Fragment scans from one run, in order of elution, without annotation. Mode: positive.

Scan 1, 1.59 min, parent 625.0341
393.969=45 477.991=67 540.006=168 541.012=41 558.017=58 622.029=1000 623.032=349

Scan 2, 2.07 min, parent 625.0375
393.972=47 477.990=68 540.006=167 541.005=46 558.017=60 622.028=1000 623.032=370

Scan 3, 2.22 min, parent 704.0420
284.480=55 602.012=109 644.014=1000 645.007=113

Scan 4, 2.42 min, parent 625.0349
393.971=54 455.989=44 475.993=46 477.991=62 540.007=180 541.008=43 558.019=67 622.029=1000 623.033=411

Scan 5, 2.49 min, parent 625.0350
393.969=50 455.986=42 477.989=67 540.007=160 558.017=65 622.030=1000 623.033=352

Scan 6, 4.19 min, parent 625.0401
393.970=48 475.995=46 477.988=73 540.007=152 558.017=54 622.029=1000 623.032=365

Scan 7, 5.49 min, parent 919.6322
84.084=572 120.080=626 129.103=880 130.070=343 136.078=362 142.085=384 147.075=462 153.098=305 159.114=305 187.108=1000 244.129=453 277.114=311 416.195=330 499.296=299

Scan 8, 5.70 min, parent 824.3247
110.069=111 115.088=150 120.081=481 129.103=280 136.075=174 159.090=147 162.091=103 187.107=98 189.107=88 207.114=1000 208.117=86 235.109=320 240.129=108 244.091=100

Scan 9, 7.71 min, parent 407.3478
125.001=77 184.072=1000 185.080=48 262.255=84 263.257=57 264.264=267 265.277=108

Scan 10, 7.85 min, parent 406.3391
125.001=87 184.073=1000 185.075=41 262.252=128 264.266=391 265.271=76

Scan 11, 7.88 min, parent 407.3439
98.979=47 124.999=115 184.074=1000 185.081=118 262.255=129 263.256=51 264.269=478 265.268=92

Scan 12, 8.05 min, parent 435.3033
102.092=81 124.999=87 157.011=55 184.044=65 184.072=1000 185.078=83 200.022=63 234.074=61 259.998=76 260.236=97 262.256=108 264.271=175 265.269=88 273.017=56

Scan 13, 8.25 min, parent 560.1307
184.074=298 224.069=144 225.048=136 225.059=158 227.038=282 228.040=130 288.006=105 300.066=125 301.069=184 302.052=124 356.072=112 357.067=152 358.062=172 560.131=1000

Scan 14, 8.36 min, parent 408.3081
125.000=102 184.073=1000 185.076=56 262.253=128 264.267=306

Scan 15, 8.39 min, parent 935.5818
184.073=200 206.054=118 286.984=47 305.948=147 305.981=1000 306.980=181 307.981=60 817.645=68 880.562=47 933.560=50 935.588=209

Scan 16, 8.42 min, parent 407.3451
125.001=131 184.074=1000 185.075=56 262.253=106 264.269=345

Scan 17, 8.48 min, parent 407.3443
125.000=92 184.073=1000 185.078=81 262.251=131 264.269=398 265.271=64

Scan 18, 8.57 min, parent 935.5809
104.108=75 146.982=52 184.075=68 206.057=145 266.999=42 288.974=55 303.977=60 305.941=104 305.981=1000 306.977=197 307.992=60 933.574=46

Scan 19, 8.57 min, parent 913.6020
184.073=235 265.992=67 266.998=149 268.000=110 283.015=68 284.001=1000 284.999=149 285.992=49 305.981=284 306.987=81 610.590=96 612.612=86 630.593=49 639.374=60

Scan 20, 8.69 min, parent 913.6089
184.073=167 185.084=44 266.994=202 268.001=85 283.999=1000 284.991=183 286.003=51 305.981=174 306.980=66 308.997=77 310.021=113 610.611=49 612.605=89 630.606=50

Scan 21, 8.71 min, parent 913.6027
184.075=140 264.271=59 266.995=206 281.999=90 283.999=1000 285.001=145 285.992=61 292.014=52 305.982=279 306.981=61 612.608=55 631.404=59 639.369=54 911.527=102

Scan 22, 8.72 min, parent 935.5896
184.077=52 206.057=173 283.989=40 289.987=66 303.982=71 305.980=1000 306.982=208 307.993=49 933.561=45 935.593=118

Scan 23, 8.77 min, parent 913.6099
184.073=150 264.272=79 265.989=71 266.993=203 268.002=121 282.004=67 283.997=1000 285.004=149 305.978=181 307.989=71 310.011=125 612.615=85 613.607=49 657.375=45

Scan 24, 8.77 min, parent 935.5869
104.107=42 184.075=84 206.056=140 246.912=50 304.987=50 305.981=1000 306.983=282 307.979=61 341.304=45 759.576=49 933.562=90 935.593=185

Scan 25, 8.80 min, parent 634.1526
223.062=79 225.059=107 227.045=119 285.010=104 286.010=90 287.007=108 299.059=103 300.064=110 301.061=153 302.062=71 356.070=111 357.069=156 358.070=176 634.147=1000

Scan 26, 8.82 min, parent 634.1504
223.064=123 225.058=297 226.053=95 227.030=95 286.013=181 288.009=99 300.064=214 301.056=124 356.069=175 357.069=108 358.068=132 359.073=94 361.029=116 634.146=1000

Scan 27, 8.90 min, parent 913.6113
184.073=226 264.264=73 266.966=63 266.993=275 267.997=123 282.003=68 283.999=1000 284.997=185 305.980=256 306.984=114 307.986=53 310.016=88 612.610=72 877.619=70

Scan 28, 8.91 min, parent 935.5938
184.073=82 206.054=124 284.997=51 288.979=45 289.980=49 305.982=1000 306.986=166 307.983=64 935.589=107

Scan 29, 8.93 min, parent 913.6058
140.067=69 184.073=215 265.992=93 266.999=234 267.999=94 283.010=99 283.998=1000 285.001=98 305.980=275 306.980=139 310.011=78 612.623=83 630.619=102 910.509=85

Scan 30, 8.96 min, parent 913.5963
184.072=260 265.982=56 266.993=169 268.002=139 269.005=54 283.997=1000 285.001=202 305.979=396 306.979=95 611.595=61 612.618=105 630.606=95 910.573=60 911.528=74

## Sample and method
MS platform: maXis
Run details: run type: blank
Study: S aureus infection biomarkers
